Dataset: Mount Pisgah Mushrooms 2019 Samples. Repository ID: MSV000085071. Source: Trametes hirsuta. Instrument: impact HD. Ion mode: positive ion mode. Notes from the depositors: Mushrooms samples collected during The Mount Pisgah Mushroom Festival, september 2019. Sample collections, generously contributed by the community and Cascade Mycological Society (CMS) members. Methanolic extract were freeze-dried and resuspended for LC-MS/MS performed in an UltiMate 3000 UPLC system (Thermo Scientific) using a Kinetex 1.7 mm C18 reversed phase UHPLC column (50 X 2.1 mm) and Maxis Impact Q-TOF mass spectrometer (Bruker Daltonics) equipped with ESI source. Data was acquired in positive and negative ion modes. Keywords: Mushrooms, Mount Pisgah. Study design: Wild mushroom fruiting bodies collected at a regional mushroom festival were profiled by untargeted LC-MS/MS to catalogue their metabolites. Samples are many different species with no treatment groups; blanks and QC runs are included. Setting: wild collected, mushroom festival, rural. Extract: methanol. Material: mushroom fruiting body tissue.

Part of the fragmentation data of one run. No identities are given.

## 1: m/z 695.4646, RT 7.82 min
	(109.074,5)
	(120.940,33)
	(123.090,7)
	(194.081,9)
	(239.221,6)
	(263.224,12)
	(337.264,6)
	(340.278,8)
	(364.275,14)
	(432.326,8)
	(433.228,9)
	(439.215,6)
	(575.502,99)
	(576.503,49)
	(577.513,10)
	(597.483,100)
	(598.487,43)
	(599.501,17)
	(600.501,6)
	(601.520,11)
	(692.594,4)
	(695.467,55)

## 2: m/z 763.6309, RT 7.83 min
	(236.133,17)
	(480.366,7)
	(482.377,6)
	(498.375,23)
	(499.382,6)
	(500.391,39)
	(501.397,10)
	(575.502,30)
	(576.507,13)
	(602.525,4)
	(671.523,7)
	(672.525,38)
	(673.531,100)
	(674.529,18)
	(685.553,7)
	(686.559,17)
	(687.565,5)
	(759.593,8)
	(760.488,4)
	(760.603,96)
	(761.606,21)
	(763.628,50)

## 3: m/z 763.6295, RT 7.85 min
	(236.133,9)
	(263.225,4)
	(480.365,8)
	(482.379,4)
	(498.374,18)
	(499.378,7)
	(500.391,37)
	(501.398,7)
	(575.502,28)
	(576.505,12)
	(577.511,4)
	(671.524,5)
	(672.526,36)
	(673.530,100)
	(674.533,26)
	(685.556,7)
	(686.561,20)
	(759.600,10)
	(760.499,5)
	(760.602,77)
	(761.605,21)
	(763.630,51)

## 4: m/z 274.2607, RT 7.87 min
	(88.045,8)
	(91.026,4)
	(106.058,7)
	(184.958,3)
	(191.067,5)
	(230.126,3)
	(230.230,5)
	(256.247,16)
	(274.261,100)

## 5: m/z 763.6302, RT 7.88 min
	(236.133,12)
	(480.365,8)
	(482.380,6)
	(498.374,22)
	(499.381,7)
	(500.390,37)
	(501.395,9)
	(575.502,27)
	(576.506,13)
	(602.525,3)
	(671.521,5)
	(672.527,43)
	(673.530,100)
	(674.533,19)
	(685.561,7)
	(686.562,16)
	(759.596,13)
	(760.486,3)
	(760.600,78)
	(761.494,4)
	(761.607,23)
	(763.630,50)

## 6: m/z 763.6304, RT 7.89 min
	(236.133,9)
	(480.364,5)
	(482.376,6)
	(498.373,18)
	(499.376,7)
	(500.391,44)
	(501.392,9)
	(575.501,25)
	(576.510,9)
	(602.522,4)
	(671.525,4)
	(672.526,45)
	(673.530,100)
	(674.532,22)
	(685.558,7)
	(686.566,15)
	(687.570,3)
	(759.598,6)
	(760.489,4)
	(760.602,79)
	(761.607,24)
	(763.633,51)

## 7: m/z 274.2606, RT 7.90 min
	(88.047,10)
	(102.064,4)
	(105.043,5)
	(106.060,3)
	(122.070,3)
	(159.098,3)
	(212.224,4)
	(218.094,4)
	(230.124,7)
	(254.232,10)
	(256.249,14)
	(257.250,4)
	(272.245,4)
	(274.262,100)

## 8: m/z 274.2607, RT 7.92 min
	(88.046,5)
	(93.041,3)
	(105.042,4)
	(106.061,11)
	(117.044,3)
	(230.124,5)
	(230.231,4)
	(254.234,6)
	(256.252,13)
	(257.252,3)
	(274.259,100)

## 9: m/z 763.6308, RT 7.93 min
	(236.134,16)
	(416.278,6)
	(480.365,9)
	(482.381,7)
	(498.376,19)
	(499.381,6)
	(500.393,38)
	(501.393,14)
	(575.503,21)
	(576.504,8)
	(577.511,4)
	(671.522,7)
	(672.526,47)
	(673.531,100)
	(674.534,21)
	(685.561,9)
	(686.561,19)
	(759.595,10)
	(760.489,4)
	(760.600,96)
	(761.606,26)
	(763.630,54)

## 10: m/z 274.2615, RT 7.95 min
	(70.034,7)
	(88.046,14)
	(100.048,4)
	(106.060,10)
	(155.061,3)
	(230.125,6)
	(230.230,4)
	(231.133,3)
	(233.120,4)
	(254.237,9)
	(256.249,16)
	(274.261,100)

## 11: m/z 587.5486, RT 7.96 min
	(459.315,2)
	(585.341,2)
	(585.444,2)
	(585.518,2)
	(587.546,100)

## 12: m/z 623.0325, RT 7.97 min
	(184.961,5)
	(289.932,5)
	(290.919,4)
	(331.943,15)
	(332.937,4)
	(351.951,9)
	(352.935,5)
	(373.955,7)
	(393.968,11)
	(394.970,6)
	(413.974,8)
	(415.965,10)
	(455.984,14)
	(475.991,23)
	(477.990,29)
	(540.006,83)
	(541.011,8)
	(558.013,30)
	(619.436,6)
	(620.436,4)
	(621.446,6)
	(623.034,100)

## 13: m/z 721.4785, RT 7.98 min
	(120.940,35)
	(124.914,13)
	(236.133,19)
	(457.232,13)
	(460.356,68)
	(461.196,21)
	(461.363,21)
	(462.205,18)
	(498.374,32)
	(599.502,35)
	(600.504,24)
	(601.520,54)
	(602.518,26)
	(621.488,67)
	(622.489,35)
	(623.500,100)
	(624.505,44)
	(685.435,13)
	(717.452,13)
	(718.452,91)
	(719.462,44)
	(721.483,54)

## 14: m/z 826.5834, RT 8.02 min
	(224.996,6)
	(391.279,3)
	(415.273,3)
	(498.382,2)
	(502.348,4)
	(503.345,3)
	(599.492,4)
	(671.521,68)
	(672.403,3)
	(672.528,24)
	(673.523,8)
	(684.564,7)
	(685.551,4)
	(736.615,4)
	(737.617,6)
	(758.593,100)
	(759.597,63)
	(760.604,16)
	(823.566,4)

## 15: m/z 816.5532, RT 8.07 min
	(162.936,3)
	(393.293,2)
	(498.375,3)
	(558.471,2)
	(575.502,3)
	(599.510,3)
	(671.527,48)
	(672.524,18)
	(673.522,8)
	(684.553,6)
	(685.553,5)
	(736.613,4)
	(737.626,3)
	(758.590,100)
	(759.598,62)
	(760.602,14)
	(761.466,3)
	(761.594,2)
	(762.625,6)

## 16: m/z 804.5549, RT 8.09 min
	(86.066,6)
	(132.079,5)
	(146.959,93)
	(147.964,4)
	(263.221,4)
	(465.235,6)
	(599.503,30)
	(600.504,9)
	(601.513,5)
	(621.484,97)
	(622.490,51)
	(623.492,9)
	(717.442,7)
	(736.614,10)
	(737.617,5)
	(745.481,66)
	(746.484,42)
	(747.485,5)
	(763.431,3)
	(765.440,5)
	(802.608,3)
	(804.557,100)

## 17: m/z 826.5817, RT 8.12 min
	(132.077,3)
	(162.031,3)
	(166.075,3)
	(224.998,3)
	(393.283,3)
	(474.375,5)
	(599.512,3)
	(655.534,5)
	(671.524,59)
	(672.526,31)
	(673.526,10)
	(684.564,11)
	(685.553,5)
	(699.512,3)
	(737.623,6)
	(743.466,3)
	(758.594,100)
	(759.597,56)
	(760.599,20)
	(761.613,4)
	(823.535,4)
	(823.612,3)

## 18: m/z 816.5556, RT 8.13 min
	(558.472,2)
	(599.514,2)
	(671.524,54)
	(672.525,28)
	(673.522,8)
	(684.557,7)
	(685.552,2)
	(736.612,3)
	(758.592,100)
	(759.598,55)
	(760.591,8)
	(761.599,3)
	(762.632,4)

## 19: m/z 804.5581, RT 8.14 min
	(86.067,10)
	(123.091,3)
	(146.959,93)
	(263.224,6)
	(461.195,6)
	(465.233,8)
	(599.502,28)
	(600.508,15)
	(601.513,4)
	(621.484,100)
	(622.488,33)
	(623.488,11)
	(717.444,10)
	(736.619,6)
	(745.481,70)
	(746.482,38)
	(747.486,12)
	(765.445,5)
	(766.454,4)
	(801.595,4)
	(802.583,3)
	(804.559,86)

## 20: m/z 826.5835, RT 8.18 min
	(132.078,4)
	(224.986,2)
	(353.066,2)
	(393.283,3)
	(405.249,2)
	(415.273,2)
	(671.524,55)
	(672.529,21)
	(673.530,6)
	(684.557,11)
	(685.558,7)
	(686.562,4)
	(736.608,5)
	(739.427,3)
	(758.591,100)
	(758.680,4)
	(759.599,55)
	(760.596,10)
	(761.602,4)
	(763.466,2)
	(823.526,3)
	(824.772,4)

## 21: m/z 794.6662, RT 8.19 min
	(236.133,3)
	(456.364,2)
	(474.374,18)
	(475.379,4)
	(498.375,6)
	(736.611,100)
	(737.615,53)
	(738.619,15)
	(739.621,2)

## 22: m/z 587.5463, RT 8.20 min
	(137.033,2)
	(175.005,2)
	(184.959,2)
	(206.100,2)
	(248.078,2)
	(325.150,2)
	(365.091,2)
	(459.335,3)
	(584.328,2)
	(585.376,2)
	(585.452,12)
	(587.547,100)

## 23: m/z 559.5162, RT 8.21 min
	(162.028,3)
	(291.112,2)
	(557.335,2)
	(557.444,5)
	(559.514,100)

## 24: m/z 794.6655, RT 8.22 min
	(236.134,2)
	(456.360,2)
	(474.375,17)
	(475.375,3)
	(498.378,7)
	(736.612,100)
	(737.615,51)
	(738.618,15)

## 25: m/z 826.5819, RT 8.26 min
	(159.065,2)
	(165.093,3)
	(197.059,3)
	(224.995,2)
	(295.994,2)
	(393.293,3)
	(587.534,2)
	(671.526,55)
	(671.593,4)
	(672.529,21)
	(673.527,10)
	(684.551,5)
	(685.547,6)
	(699.596,3)
	(736.619,4)
	(740.417,2)
	(743.469,2)
	(758.591,100)
	(759.597,57)
	(760.604,17)
	(823.541,2)
	(824.545,2)

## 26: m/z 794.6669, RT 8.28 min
	(474.376,19)
	(475.381,4)
	(498.375,5)
	(736.611,100)
	(737.616,53)
	(738.616,14)

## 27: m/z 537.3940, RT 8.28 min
	(176.046,3)
	(264.260,2)
	(282.265,14)
	(283.271,5)
	(293.126,3)
	(311.280,2)
	(499.273,3)
	(534.354,2)
	(535.289,3)
	(537.392,100)

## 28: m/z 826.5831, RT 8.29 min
	(132.075,2)
	(385.177,2)
	(391.277,3)
	(417.293,3)
	(420.334,2)
	(656.532,2)
	(671.525,66)
	(672.527,28)
	(673.527,7)
	(684.555,11)
	(685.562,7)
	(736.615,3)
	(737.609,5)
	(743.468,2)
	(758.592,100)
	(759.599,62)
	(760.496,2)
	(760.605,11)
	(823.720,2)
	(824.587,2)

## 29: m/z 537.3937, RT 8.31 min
	(184.960,3)
	(211.073,2)
	(256.247,2)
	(281.283,4)
	(282.271,10)
	(283.263,2)
	(299.297,2)
	(311.286,2)
	(369.195,1)
	(453.778,1)
	(535.223,2)
	(535.317,2)
	(537.392,100)

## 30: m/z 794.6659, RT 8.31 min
	(456.362,3)
	(474.374,18)
	(475.377,4)
	(480.369,3)
	(498.376,7)
	(736.612,100)
	(737.614,47)
	(738.616,12)
	(739.624,2)
